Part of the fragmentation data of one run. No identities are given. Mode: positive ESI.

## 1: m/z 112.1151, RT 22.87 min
mass: 85.070,71.056,83.023,58.018,68.997
Intensity: 1000,177,101,57,21

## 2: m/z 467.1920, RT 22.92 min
mass: 355.067,311.082,355.986,198.988,242.927,312.049
Intensity: 1000,365,173,119,97,63

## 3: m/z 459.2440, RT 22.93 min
mass: 177.086,371.209,415.216,221.130,133.079,265.139,309.134,353.161,441.227,327.303,416.120,175.015,397.268,283.198,372.078,219.114,239.218,223.099
Intensity: 1000,658,610,470,465,305,285,242,210,161,122,107,105,74,67,52,50,48

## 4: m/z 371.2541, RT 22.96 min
mass: 133.107,177.131,327.170,283.171,221.066,265.099,353.138,309.136,239.161,175.117,195.110,131.081,328.147
Intensity: 1000,902,383,345,287,231,131,65,55,50,34,23,23

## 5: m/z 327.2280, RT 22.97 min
mass: 133.067,177.118,221.138,239.156,283.152,309.178,265.123,131.058,195.144
Intensity: 1000,483,241,212,190,116,43,23,22

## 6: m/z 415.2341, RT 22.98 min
mass: 133.112,177.095,371.184,327.191,221.145,265.109,309.200,397.184,353.147,283.159,239.185,175.068,372.094,219.055,223.097,131.060,328.011
Intensity: 1000,975,532,531,443,304,283,169,121,109,62,59,40,38,38,35,30

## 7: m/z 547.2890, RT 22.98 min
mass: 503.252,177.067,459.258,309.187,221.133,265.158,353.216,397.276,415.246,441.250,529.247,283.100,371.214,327.098,223.165,175.007,485.263,219.242
Intensity: 1000,884,718,616,539,472,421,304,252,224,206,140,135,126,123,122,95,84

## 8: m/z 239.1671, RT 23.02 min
mass: 133.125,89.064,177.165,151.010,195.150,221.148
Intensity: 1000,458,304,113,97,39

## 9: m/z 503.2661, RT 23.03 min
mass: 177.093,459.187,415.175,309.130,221.165,265.123,397.172,353.206,485.247,371.144,327.146,441.207,219.023,175.084,415.896,283.117,239.185,223.138
Intensity: 1000,784,671,554,420,382,354,295,275,183,145,112,111,98,96,93,67,51

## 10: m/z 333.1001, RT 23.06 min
mass: 220.968,202.907,315.062,221.806
Intensity: 1000,290,102,71

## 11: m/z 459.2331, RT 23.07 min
mass: 177.095,415.247,371.185,221.099,133.135,265.187,309.153,353.152,327.165,441.145,283.139,239.186,175.087,397.156,372.203,223.068,178.099,416.173
Intensity: 1000,678,661,582,500,450,278,234,169,156,129,104,94,88,61,54,52,51

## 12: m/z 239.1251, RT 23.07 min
mass: 133.101,88.994,177.138,151.105,195.131,221.176
Intensity: 1000,417,252,100,96,30

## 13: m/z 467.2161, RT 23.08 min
mass: 355.042,311.053,356.001,243.011,198.963,312.067,398.817
Intensity: 1000,335,164,115,115,58,34

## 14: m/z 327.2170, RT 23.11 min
mass: 133.078,177.069,221.126,283.174,239.205,309.144,265.066,177.880,134.029,195.086
Intensity: 1000,515,215,189,186,92,39,30,26,24

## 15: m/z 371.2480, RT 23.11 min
mass: 133.080,177.081,283.168,327.250,221.148,265.175,353.161,239.079,309.173,175.089,131.064,356.069,195.052,284.063,328.099,134.103,178.111,355.064
Intensity: 1000,874,356,353,228,224,172,64,61,42,31,31,27,27,27,26,25,21

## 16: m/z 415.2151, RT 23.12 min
mass: 133.130,177.091,371.190,327.150,221.146,265.140,309.135,397.193,283.168,239.165,353.213,175.108,131.062,219.194,223.119,195.062,177.802,134.077
Intensity: 1000,929,649,576,446,317,313,176,114,90,56,53,50,43,41,32,24,23

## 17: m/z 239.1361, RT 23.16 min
mass: 133.095,89.027,177.111,195.021,151.175,221.228,134.036
Intensity: 1000,430,265,123,93,31,22

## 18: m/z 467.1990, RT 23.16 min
mass: 355.046,311.143,356.046,242.949,199.047,312.009
Intensity: 1000,360,166,121,115,57

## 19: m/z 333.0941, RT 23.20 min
mass: 220.998,203.023,315.063
Intensity: 1000,284,101

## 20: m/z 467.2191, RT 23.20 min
mass: 355.081,311.072,356.060,199.014,242.961,312.036,398.860
Intensity: 1000,329,183,115,94,53,22

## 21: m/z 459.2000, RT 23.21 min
mass: 177.047,371.247,415.205,221.148,133.139,265.162,353.138,309.069,283.148,327.172,175.102,441.316,178.022,397.163,239.180,372.264,265.949,222.284
Intensity: 1000,696,644,425,416,339,282,237,132,114,98,79,75,72,65,56,48,37

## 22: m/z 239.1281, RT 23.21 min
mass: 133.072,88.958,177.099,195.144,151.124,221.006
Intensity: 1000,375,256,104,102,38

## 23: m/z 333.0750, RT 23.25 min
mass: 220.958,202.913,315.014
Intensity: 1000,294,109

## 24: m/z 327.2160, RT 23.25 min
mass: 133.134,177.116,283.204,221.176,239.135,309.174,265.123,177.910,221.936,240.183,284.129,134.092,195.134
Intensity: 1000,496,195,190,186,90,54,48,42,37,35,28,25

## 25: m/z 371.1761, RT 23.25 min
mass: 133.107,177.113,283.142,327.167,265.137,221.139,353.135,309.242,239.066,355.087,284.110,175.066,356.060,134.065
Intensity: 1000,866,394,297,227,210,127,53,49,45,44,40,36,28

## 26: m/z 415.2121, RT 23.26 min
mass: 133.067,177.125,371.194,327.191,265.103,221.073,309.191,397.164,283.159,239.106,353.075,175.066,131.036,223.042,218.984,267.113,176.137,372.821
Intensity: 1000,808,560,439,413,402,296,163,149,91,87,78,55,32,27,26,22,21

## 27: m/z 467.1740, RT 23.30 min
mass: 355.045,311.069,356.034,198.956,242.939,312.100
Intensity: 1000,356,185,110,77,54

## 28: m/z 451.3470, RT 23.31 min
mass: 283.196,405.789,406.809,361.799,360.801,284.110,177.107,257.224,301.224,133.137
Intensity: 1000,223,105,80,63,60,52,49,31,22

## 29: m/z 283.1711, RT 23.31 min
mass: 133.076,177.093,88.980,195.082,239.170,221.151,265.005,134.022,178.076
Intensity: 1000,874,498,183,170,88,52,35,34

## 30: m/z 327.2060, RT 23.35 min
mass: 133.058,177.091,221.113,239.140,283.211,309.203,265.105,134.056,195.113,178.047,89.076
Intensity: 1000,455,210,155,153,97,43,41,27,27,21

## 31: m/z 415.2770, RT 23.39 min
mass: 133.083,177.146,221.117,327.225,371.216,309.145,265.127,397.197,283.155,353.190,239.117,175.050,223.185,372.237,219.014,131.081,133.903
Intensity: 1000,994,573,571,565,333,275,212,136,111,60,57,41,40,40,38,21

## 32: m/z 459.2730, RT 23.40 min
mass: 177.088,415.257,371.177,221.157,133.054,309.084,265.148,353.233,441.198,327.157,283.067,397.254,239.099,223.166,416.251,175.143,219.029,372.023
Intensity: 1000,868,685,580,554,386,377,285,185,179,109,108,94,70,61,57,46,38

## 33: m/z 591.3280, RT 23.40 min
mass: 547.319,177.097,503.243,309.116,397.193,265.115,459.227,221.090,353.139,485.254,441.245,327.174,573.292,548.287,371.189,529.238,415.202,174.947
Intensity: 1000,670,625,585,407,398,396,364,302,227,209,207,199,162,157,134,120,116

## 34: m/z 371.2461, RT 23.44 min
mass: 133.095,177.105,327.210,283.164,221.158,265.161,353.233,309.120,239.150,355.068,195.109,175.090,131.074
Intensity: 1000,959,385,367,265,245,158,87,61,40,32,29,21

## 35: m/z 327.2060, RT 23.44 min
mass: 133.134,177.087,239.117,221.154,283.208,309.173,265.139,195.107
Intensity: 1000,522,205,205,202,97,52,24

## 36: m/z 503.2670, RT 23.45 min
mass: 177.041,459.213,415.268,309.147,221.113,265.141,353.190,397.147,371.243,327.204,485.196,283.097,175.010,219.133,441.288,223.121,267.174,239.127
Intensity: 1000,992,725,573,558,414,395,287,219,159,157,154,135,95,95,60,49,46

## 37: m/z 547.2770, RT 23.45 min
mass: 503.241,177.083,459.201,221.121,265.100,309.167,353.154,397.197,529.320,415.221,441.169,327.296,485.281,371.124,283.133,223.101,504.184,175.091
Intensity: 1000,801,762,494,474,467,400,271,271,256,235,204,161,141,104,102,93,82

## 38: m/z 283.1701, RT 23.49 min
mass: 133.089,177.139,89.044,195.153,239.146,221.142,265.067,178.124,134.103
Intensity: 1000,961,501,174,164,86,49,29,26

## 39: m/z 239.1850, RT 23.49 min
mass: 133.075,89.093,177.069,151.066,195.092,221.157,134.090
Intensity: 1000,423,268,113,93,42,21

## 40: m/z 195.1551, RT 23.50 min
mass: 133.092,89.118,177.095,151.050,107.080
Intensity: 1000,971,476,198,124

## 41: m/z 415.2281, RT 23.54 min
mass: 133.084,177.077,371.188,327.192,221.134,309.171,265.141,397.249,283.169,353.158,239.145,175.106,223.155,131.084,219.179,195.117,267.159,179.080
Intensity: 1000,885,559,519,392,325,270,171,113,77,49,48,31,30,30,27,24,22

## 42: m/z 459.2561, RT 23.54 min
mass: 177.076,415.259,371.159,221.176,133.073,265.100,309.175,353.197,441.184,327.157,283.110,175.100,397.177,239.154,372.140,416.235,219.110,223.104
Intensity: 1000,746,567,400,390,371,300,264,177,170,106,81,80,71,67,66,63,42

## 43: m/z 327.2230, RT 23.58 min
mass: 133.105,177.122,221.138,239.168,283.154,309.198,265.111,134.120,178.124,195.142,284.136
Intensity: 1000,482,234,188,177,90,53,31,28,24,20

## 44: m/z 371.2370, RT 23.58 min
mass: 133.073,177.083,283.167,327.224,221.070,265.065,353.164,239.106,309.202,328.141,178.084,195.049,175.100,134.054,221.937,356.000,284.168,131.009
Intensity: 1000,913,338,317,264,182,155,90,54,54,43,40,39,33,31,29,29,22

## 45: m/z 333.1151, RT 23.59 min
mass: 220.981,202.945,315.056,221.909
Intensity: 1000,291,101,55

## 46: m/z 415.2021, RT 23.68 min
mass: 133.094,177.071,371.241,327.215,221.146,309.175,265.083,397.203,283.157,353.217,174.953,239.109,223.162,372.027,219.157,195.147,221.816,328.089
Intensity: 1000,987,573,500,448,338,235,190,106,100,62,61,59,42,39,38,28,27

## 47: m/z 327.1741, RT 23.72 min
mass: 133.149,177.128,221.201,283.180,239.218,309.195,195.079,134.054,265.108,178.038
Intensity: 1000,440,206,190,188,99,30,27,24,21

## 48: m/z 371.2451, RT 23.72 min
mass: 177.102,133.061,327.250,283.186,221.141,353.194,265.206,309.130,356.077,239.089,178.066,284.162,134.031,328.164,355.044,195.123,175.138
Intensity: 1000,992,424,328,225,209,198,104,92,58,41,40,39,38,36,22,21

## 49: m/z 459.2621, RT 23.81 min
mass: 177.068,415.272,133.071,221.151,265.080,371.163,309.165,353.231,327.182,441.301,397.139,239.139,283.163,416.186,177.869,372.240,267.081,223.124
Intensity: 1000,820,455,436,428,428,321,250,188,170,118,76,64,60,56,48,38,36

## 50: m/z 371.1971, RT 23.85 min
mass: 133.094,177.131,283.164,327.182,221.104,265.144,353.202,309.209,239.174,175.081,328.126,283.954,133.912,195.088,355.007,219.195
Intensity: 1000,977,420,403,282,232,157,81,50,49,37,36,33,23,21,21

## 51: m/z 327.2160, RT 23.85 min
mass: 133.049,177.107,221.106,239.123,283.142,309.226,265.064,133.977,284.038,221.879,240.074,178.143,195.159
Intensity: 1000,502,201,193,156,84,32,29,28,27,22,22,21

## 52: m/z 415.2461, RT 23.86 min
mass: 177.084,133.116,371.196,327.236,221.147,309.092,265.101,397.265,353.148,283.133,239.148,175.068,131.080,223.158,219.113,177.843,221.927,328.260
Intensity: 1000,971,723,702,462,291,259,180,126,123,87,68,56,56,44,43,27,20

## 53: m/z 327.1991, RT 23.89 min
mass: 133.092,177.153,221.159,239.119,283.149,309.147,265.103
Intensity: 1000,512,222,202,174,103,47

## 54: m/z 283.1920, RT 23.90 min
mass: 133.027,177.125,89.028,195.113,239.180,221.097,265.140,134.015,178.083
Intensity: 1000,820,479,173,149,87,52,33,24

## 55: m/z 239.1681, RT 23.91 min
mass: 133.075,89.065,177.088,195.140,151.066,221.112
Intensity: 1000,440,287,100,83,28

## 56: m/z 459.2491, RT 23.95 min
mass: 177.047,415.288,371.163,133.155,221.111,265.112,441.228,353.217,309.181,283.128,175.078,397.087,223.172,239.154,327.243,219.137,372.217,416.276
Intensity: 1000,714,674,475,469,305,245,234,201,149,130,110,98,79,76,66,63,56

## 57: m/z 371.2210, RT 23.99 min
mass: 133.104,177.052,283.171,327.208,265.190,221.101,353.189,309.148,239.250,177.957,175.013,328.097,134.099,131.085,221.991
Intensity: 1000,963,439,389,277,274,134,90,66,41,40,40,32,27,25

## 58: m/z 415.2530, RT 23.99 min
mass: 133.073,177.160,327.230,371.149,221.038,309.147,265.182,397.191,283.152,353.168,219.142,175.028,239.026,131.064,223.065,267.078,178.205
Intensity: 1000,901,533,502,448,406,274,205,141,72,58,43,42,38,34,28,25

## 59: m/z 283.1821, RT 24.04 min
mass: 133.072,177.079,89.095,239.141,195.086,221.069,265.173,178.088,133.947
Intensity: 1000,872,530,169,156,93,54,32,27

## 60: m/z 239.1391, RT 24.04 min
mass: 133.094,89.062,177.067,195.116,151.097,221.062
Intensity: 1000,448,348,111,106,26

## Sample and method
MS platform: Orbitrap Fusion
This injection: run type: standard; material: penicillin G
Title: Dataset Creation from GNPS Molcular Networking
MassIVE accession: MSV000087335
